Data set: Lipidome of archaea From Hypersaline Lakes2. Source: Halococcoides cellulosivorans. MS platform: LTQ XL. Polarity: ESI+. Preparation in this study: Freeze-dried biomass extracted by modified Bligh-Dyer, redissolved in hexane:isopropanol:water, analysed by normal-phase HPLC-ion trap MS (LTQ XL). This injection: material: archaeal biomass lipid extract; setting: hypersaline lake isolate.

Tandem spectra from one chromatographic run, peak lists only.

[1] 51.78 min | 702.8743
mz,intensity
177.1692,11
221.1581,18
229.7862,14
273.7031,13
295.9565,12
309.2162,8
339.2664,8
341.3740,9
354.7293,11
355.7581,13
378.0472,15
383.3889,10
398.8934,8
568.9207,60
569.7509,25
650.2706,11
651.2021,18
672.1919,11
673.3522,18
685.4449,10
694.2174,100
695.2408,28

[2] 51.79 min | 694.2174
mz,intensity
221.1930,21
229.7989,11
243.2825,10
251.9644,11
311.0055,33
317.6832,14
332.7272,11
339.7047,17
353.1164,20
354.7764,18
377.1393,26
377.9082,11
383.0464,18
398.8677,9
426.7669,10
508.5902,16
547.1220,17
568.8624,100
569.5886,27
594.5643,9
603.9116,10
650.1939,29

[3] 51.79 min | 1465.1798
mz,intensity
587.3204,4
593.5475,4
667.5732,4
1295.8302,7
1325.9200,5
1327.1075,4
1347.5314,8
1348.3619,7
1370.7899,6
1371.6117,12
1401.6571,5
1405.2716,13
1406.2706,15
1408.8438,18
1409.5872,10
1410.3961,5
1423.1432,4
1425.0314,6
1441.3759,31
1442.1490,100
1442.9984,44
1445.7870,5

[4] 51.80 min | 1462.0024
mz,intensity
593.3357,30
666.5010,21
1169.6246,45
1277.6357,19
1342.2247,18
1347.2323,24
1348.0055,56
1365.6603,42
1371.5259,38
1375.3676,20
1406.7480,23
1409.4490,30
1425.0216,32
1426.0096,66
1430.0930,33
1435.0317,84
1435.7655,65
1436.7897,39
1441.8600,100
1443.3262,21
1447.5497,23
1450.5422,18

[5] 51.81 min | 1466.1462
mz,intensity
1169.9303,6
1170.8022,5
1277.1882,6
1296.9302,6
1325.8004,5
1326.7760,6
1347.2583,12
1348.1698,15
1369.9432,5
1371.6442,23
1372.4557,5
1378.7113,6
1401.9552,7
1406.1182,19
1409.1357,12
1409.9723,17
1436.1837,5
1442.3013,100
1443.1669,80
1447.3502,7
1451.5389,8
1463.6915,9

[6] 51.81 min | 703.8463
mz,intensity
177.2032,9
229.8304,9
251.7478,11
265.2156,8
273.8564,11
309.3572,7
356.1128,7
376.9595,6
377.8055,7
385.4303,7
399.7008,7
493.9181,7
569.1561,49
570.1647,11
650.8666,10
672.3633,8
673.4648,11
685.7618,8
686.7159,6
694.0220,93
694.8273,100
695.7297,24

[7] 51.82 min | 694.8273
mz,intensity
155.1515,8
221.2693,15
243.2588,9
265.2078,17
273.7679,14
309.1928,11
317.8845,8
326.3146,7
339.3683,16
353.3482,8
354.9243,13
376.8606,26
398.9187,13
441.6649,8
471.5001,8
560.4922,9
569.0351,100
570.1236,9
650.0460,13
651.3113,12
672.1878,32
679.0366,7

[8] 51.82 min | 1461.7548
mz,intensity
1172.0109,9
1272.0386,9
1297.0369,14
1308.6366,14
1350.1189,19
1367.0035,10
1370.9572,10
1404.8696,14
1410.1290,12
1418.7103,16
1424.8822,43
1426.0920,11
1429.0198,21
1431.0736,10
1434.8035,38
1435.6278,100
1436.6895,23
1438.9669,9
1442.1136,60
1442.8448,35
1446.7523,15
1450.1359,11

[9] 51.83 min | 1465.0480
mz,intensity
593.4548,3
666.6329,4
1276.8453,4
1295.9531,3
1296.8535,3
1325.8844,3
1346.9471,4
1347.9484,10
1371.0804,8
1371.9199,6
1405.6058,15
1406.5316,11
1408.8838,14
1409.7692,5
1424.8903,7
1435.9352,3
1442.1289,100
1443.2140,8
1451.2264,5
1463.4293,4

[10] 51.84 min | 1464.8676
mz,intensity
666.4912,5
1169.9307,4
1170.8331,5
1296.1371,5
1297.0931,5
1314.5905,4
1325.9735,4
1347.5275,6
1348.4031,5
1371.0825,14
1371.8870,15
1405.3290,22
1406.4868,19
1407.5067,4
1408.9802,22
1410.2960,6
1424.8798,10
1425.9293,4
1427.0531,4
1441.8347,100
1442.6323,63
1443.7179,6

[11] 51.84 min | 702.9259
mz,intensity
177.1042,12
221.0816,11
251.7929,15
265.1705,8
273.8621,13
282.3108,7
309.2543,7
339.3794,10
354.9734,10
377.8623,7
383.2620,7
398.9655,10
399.9040,7
421.7809,8
569.2629,78
597.7288,6
650.3160,14
672.1747,7
673.0408,8
686.1286,15
694.2547,100
695.2493,14

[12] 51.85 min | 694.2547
mz,intensity
199.1219,12
229.8936,22
242.9999,15
273.8159,13
282.3083,8
295.6840,26
309.3435,14
354.8127,11
376.9469,17
399.0045,18
427.5079,9
471.8993,18
493.9336,10
559.8104,11
569.1104,100
596.9025,11
604.4658,8
627.9837,9
647.4173,16
650.1551,27
672.2125,12
680.6719,12

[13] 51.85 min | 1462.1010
mz,intensity
818.5978,15
1297.1918,16
1327.1002,14
1365.4023,11
1370.9386,20
1371.9437,10
1381.0060,10
1393.9508,11
1402.1559,40
1405.5255,25
1408.3575,10
1409.2231,18
1420.5121,33
1426.1317,20
1434.7660,49
1435.4973,57
1436.2299,17
1437.2498,61
1441.6354,94
1442.4650,100
1448.8285,11
1459.9863,10

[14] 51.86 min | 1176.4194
mz,intensity
379.3580,20
565.4482,23
593.3222,100
594.4584,29
650.3741,14
666.5213,22
737.4915,27
818.7642,21
1038.3345,12
1095.1895,33
1098.5115,65
1101.5999,13
1106.3662,52
1109.4426,19
1110.1738,14
1128.7996,70
1129.5531,68
1131.8210,30
1142.5854,19
1161.9127,15
1168.2448,16
1171.2942,13

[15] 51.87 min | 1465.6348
mz,intensity
379.3544,4
666.4881,5
1169.7175,5
1276.8364,7
1296.7821,4
1325.9819,5
1347.7260,12
1348.7529,3
1370.7843,8
1371.8502,9
1405.3464,4
1406.0427,18
1406.7897,6
1409.1243,14
1409.9469,7
1426.0485,4
1442.0326,100
1442.8904,57
1444.0498,5
1451.1704,6
1452.3730,3
1463.4027,6

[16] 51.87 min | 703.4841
mz,intensity
177.2061,6
221.2535,7
229.8761,6
265.1807,5
273.8548,7
309.2543,5
339.3503,5
353.2359,4
354.7531,5
377.0611,6
383.4089,4
397.3111,4
398.8281,5
569.1666,33
570.1378,5
650.3120,7
651.2280,4
672.2526,6
673.2963,5
685.9742,6
694.2214,100
695.2205,24

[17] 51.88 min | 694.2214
mz,intensity
206.8812,10
221.2381,33
229.8193,13
265.0757,22
273.8848,36
283.3205,13
339.3311,12
353.2645,16
355.0046,18
376.9027,22
377.7607,10
383.3191,18
397.3536,11
399.2104,14
405.8164,15
471.6694,12
525.1518,14
560.4991,14
568.9894,100
569.8154,25
650.2538,26
672.3126,21

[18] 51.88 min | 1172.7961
mz,intensity
379.3521,31
406.4598,20
587.5063,21
593.5201,100
594.4754,37
595.6544,20
644.4995,14
650.4449,16
737.4971,14
1094.3439,16
1097.6316,23
1101.8875,25
1106.1804,28
1125.6338,28
1126.8376,15
1128.1058,44
1129.0123,42
1132.1405,24
1144.7799,44
1146.1606,17
1153.9670,18
1158.1653,20

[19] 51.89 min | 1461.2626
mz,intensity
594.3921,8
1295.7828,8
1296.9337,12
1297.9286,11
1308.2770,9
1340.6445,9
1363.7074,6
1364.6581,7
1365.7777,12
1401.4186,14
1403.3555,8
1404.1720,6
1405.2531,14
1425.2212,20
1426.5940,11
1427.9003,8
1435.1981,85
1435.8982,100
1436.5312,40
1441.2477,7
1441.9580,9
1459.2169,9

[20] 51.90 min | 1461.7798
mz,intensity
379.3761,8
587.3441,7
1295.7993,8
1326.8759,10
1358.8011,11
1365.6689,12
1371.8669,8
1386.4012,17
1401.8069,17
1402.7278,8
1412.4684,9
1425.4946,11
1426.4083,10
1430.1101,13
1434.9507,67
1436.1025,100
1437.0392,10
1438.3760,9
1439.8163,7
1441.7467,47
1442.7994,18
1458.8197,16

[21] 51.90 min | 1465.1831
mz,intensity
593.3898,5
666.5388,5
1295.9199,5
1325.7686,4
1347.5087,16
1348.5023,5
1371.6469,9
1374.0890,5
1405.5728,14
1406.3700,5
1409.0333,13
1409.9055,5
1423.0988,4
1424.9238,5
1425.8531,4
1441.4515,21
1442.2086,100
1443.2963,13
1444.1859,5
1444.9108,4
1446.5427,4
1451.4152,5

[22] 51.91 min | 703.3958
mz,intensity
177.1806,12
221.1696,13
251.7870,13
265.1788,8
273.7585,13
309.2622,7
339.3720,10
353.2112,6
354.6910,8
376.9399,11
568.9028,38
569.5900,42
641.6716,6
650.3137,14
651.2532,7
672.2794,16
673.3024,9
685.7051,11
686.6735,7
694.0102,100
694.7628,91
695.7746,11

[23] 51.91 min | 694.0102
mz,intensity
177.1978,10
251.7680,6
265.2934,7
273.7206,13
339.3129,8
353.4151,6
354.7144,8
376.8755,13
383.3150,6
398.8707,17
449.8815,8
462.4971,8
489.5087,9
515.6990,9
551.0005,7
560.5332,8
569.1045,100
608.4976,6
650.1567,7
650.8152,8
672.4303,17
673.1033,7

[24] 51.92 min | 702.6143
mz,intensity
177.2289,18
221.2253,24
251.8275,28
265.1542,11
273.7050,14
295.7825,19
309.2490,13
317.8987,14
353.3886,10
354.8727,18
383.4419,15
398.7794,16
399.7184,12
420.8346,11
569.1509,100
570.1823,17
650.2225,22
672.0539,15
672.8897,17
685.4061,14
694.0173,96
694.8229,48

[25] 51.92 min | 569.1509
mz,intensity
177.1969,14
186.0084,11
199.0616,10
207.7979,44
221.2192,50
229.8216,83
239.1938,18
251.7434,59
273.7918,47
295.7868,31
309.1008,26
397.4792,23
481.5028,12
507.9017,17
516.0473,17
517.0929,12
524.8641,52
525.6105,34
547.2372,50
551.7176,12
560.4261,100
561.4310,22

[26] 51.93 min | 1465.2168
mz,intensity
379.2692,4
587.4266,4
593.3977,5
666.4935,4
1169.8778,3
1296.9995,5
1325.7804,3
1347.0748,6
1348.2057,7
1371.0338,11
1371.9716,4
1405.8176,12
1406.6216,5
1408.8436,17
1409.8512,7
1424.9067,6
1425.8960,4
1441.4299,17
1442.1156,100
1443.0929,20
1444.0092,6
1463.3074,7

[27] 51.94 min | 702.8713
mz,intensity
177.1736,12
221.1781,12
265.2395,11
273.8193,12
295.8044,13
309.2228,7
340.1761,6
353.1919,7
355.6582,6
376.9801,9
383.3107,8
398.9239,8
515.7910,6
569.1950,52
569.9506,6
649.9576,6
650.7437,8
672.2299,11
673.3009,6
685.7105,9
694.2562,100
695.2472,15

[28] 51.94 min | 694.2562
mz,intensity
177.1811,15
221.1306,26
265.1649,8
282.2437,15
309.2323,14
317.3836,15
339.4106,10
356.2127,11
383.2937,11
399.1660,30
420.8689,12
428.3106,10
449.8010,8
472.8360,9
486.1340,18
494.2107,15
569.0692,100
569.9963,12
649.9058,37
652.5284,9
672.0703,46
673.2836,9

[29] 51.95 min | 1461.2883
mz,intensity
818.7197,8
1170.8894,6
1296.0470,4
1297.0770,8
1298.0093,14
1327.0615,9
1341.0961,7
1358.6595,4
1364.9498,5
1366.3712,4
1398.3409,6
1400.7780,13
1402.8197,17
1425.8485,9
1426.7310,6
1430.0033,4
1434.7084,23
1435.3964,48
1436.0052,100
1437.2000,11
1441.3909,8
1442.3672,18

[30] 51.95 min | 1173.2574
mz,intensity
229.2799,12
300.3341,12
379.3476,23
587.4374,14
593.4382,100
594.2675,34
644.5117,15
650.5650,16
737.6143,33
818.5233,15
819.5280,15
1090.6038,14
1094.0569,40
1095.1331,15
1097.0074,21
1098.2346,15
1106.7526,19
1124.7012,34
1125.5961,28
1127.8600,25
1144.3063,26
1153.0303,12
